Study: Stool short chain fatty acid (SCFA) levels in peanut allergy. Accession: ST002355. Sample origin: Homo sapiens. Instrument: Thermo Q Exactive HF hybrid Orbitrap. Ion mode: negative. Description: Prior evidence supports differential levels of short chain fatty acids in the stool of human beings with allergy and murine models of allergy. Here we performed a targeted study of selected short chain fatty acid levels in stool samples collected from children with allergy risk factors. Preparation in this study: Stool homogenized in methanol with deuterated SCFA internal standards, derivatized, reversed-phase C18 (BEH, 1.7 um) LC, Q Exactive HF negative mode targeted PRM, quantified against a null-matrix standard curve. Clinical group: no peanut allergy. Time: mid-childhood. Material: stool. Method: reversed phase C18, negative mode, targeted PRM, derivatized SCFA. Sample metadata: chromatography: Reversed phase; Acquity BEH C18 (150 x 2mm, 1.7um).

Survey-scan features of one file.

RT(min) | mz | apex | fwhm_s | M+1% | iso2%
4.02 | 188.9488 | 3.6e4 | 6 | - | -
4.02 | 189.0301 | 2.8e4 | 5 | - | -
4.02 | 191.0182 | 2.8e4 | 3 | - | -
4.03 | 194.9048 | 1.7e4 | 7 | - | -
4.04 | 229.9394 | 1.6e4 | 14 | - | -
4.05 | 158.0463 | 2.4e4 | 2 | - | -
4.05 | 288.9367 | 2.0e4 | 21 | - | -
4.05 | 184.0624 | 1.4e4 | 3 | - | -
4.05 | 271.8545 | 1.4e4 | 4 | - | -
4.05 | 177.9124 | 1.3e4 | 2 | - | -
4.06 | 205.9373 | 4.4e4 | 6 | - | -
4.06 | 204.9358 | 1.7e4 | 2 | - | -
4.06 | 154.8976 | 1.7e4 | 19 | - | -
4.06 | 168.9054 | 1.5e4 | 4 | - | -
4.06 | 269.8565 | 1.3e4 | 4 | - | -
4.07 | 241.9106 | 1.8e4 | 8 | - | -
4.07 | 201.0513 | 1.1e4 | 2 | - | -
4.07 | 244.0839 | 1.5e4 | 2 | - | -
4.07 | 216.0622 | 1.1e4 | 2 | - | -
4.08 | 244.8505 | 1.8e4 | 3 | - | -
4.08 | 456.8619 | 1.2e4 | 2 | - | -
4.08 | 227.7935 | 3.3e4 | 20 | - | -
4.08 | 385.8338 | 1.2e4 | 2 | - | -
4.08 | 171.0016 | 1.2e4 | 3 | - | -
4.08 | 259.0949 | 1.0e4 | 2 | - | -
4.09 | 154.9227 | 2.0e4 | 17 | - | -
4.09 | 191.9457 | 1.9e4 | 25 | - | -
4.09 | 227.9665 | 1.0e4 | 3 | - | -
4.09 | 255.8667 | 9.7e3 | 2 | - | -
4.09 | 249.9419 | 1.4e4 | 3 | - | -
4.09 | 204.9360 | 1.4e4 | 2 | - | -
4.09 | 244.0128 | 1.7e4 | 8 | - | -
4.09 | 184.8892 | 1.4e4 | 2 | - | -
4.10 | 265.0944 | 1.2e4 | 2 | - | -
4.10 | 171.1019 | 9.7e3 | 1 | - | -
4.10 | 153.9324 | 1.1e4 | 5 | - | -
4.10 | 262.8586 | 1.0e4 | 4 | - | -
4.11 | 216.9091 | 1.2e4 | 3 | - | -
4.11 | 190.9748 | 3.7e4 | 5 | - | -
4.12 | 279.8613 | 1.6e4 | 4 | - | -
